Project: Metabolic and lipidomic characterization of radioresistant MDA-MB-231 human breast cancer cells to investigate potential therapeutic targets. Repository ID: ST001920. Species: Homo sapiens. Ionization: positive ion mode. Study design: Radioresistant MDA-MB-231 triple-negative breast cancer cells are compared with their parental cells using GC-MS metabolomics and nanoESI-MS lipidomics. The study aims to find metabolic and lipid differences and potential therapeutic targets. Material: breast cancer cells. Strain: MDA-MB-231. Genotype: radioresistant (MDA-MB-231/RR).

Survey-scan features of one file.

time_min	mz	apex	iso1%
1.59	782.8	2.7e4	-
1.59	634.7	2.4e4	-
1.59	848.9	2.3e4	-
1.59	777.1	2.3e4	-
1.59	579.9	2.2e4	-
1.59	806.3	2.7e4	-
1.59	734.1	2.3e4	-
1.59	783.6	2.3e4	-
1.59	684.0	2.1e4	-
1.59	1026.8	2.1e4	73
1.59	480.6	2.1e4	-
1.59	759.5	2.9e4	-
1.59	703.2	2.1e4	-
1.59	744.2	2.1e4	-
1.59	480.9	2.0e4	-
1.60	817.0	3.8e4	-
1.60	815.2	3.4e4	-
1.60	718.6	2.5e4	-
1.60	796.1	2.5e4	-
1.60	684.2	2.5e4	-
1.60	706.4	2.8e4	-
1.60	580.2	2.7e4	-
1.60	719.5	2.7e4	-
1.60	580.7	2.5e4	-
1.60	1034.7	2.5e4	-
1.60	1010.2	4.4e4	-
1.60	579.2	3.9e4	-
1.60	1088.2	2.3e4	-
1.60	805.0	3.7e4	-
1.60	805.9	3.1e4	-
1.60	1037.6	2.6e4	-
1.60	1169.3	2.0e4	-
1.60	834.3	2.9e4	-
1.60	612.6	2.5e4	-
1.60	623.6	2.5e4	-
1.60	721.7	2.3e4	-
1.60	522.5	2.1e4	-
1.60	794.5	2.1e4	-
1.60	718.2	2.0e4	-
1.60	1080.0	2.0e4	-
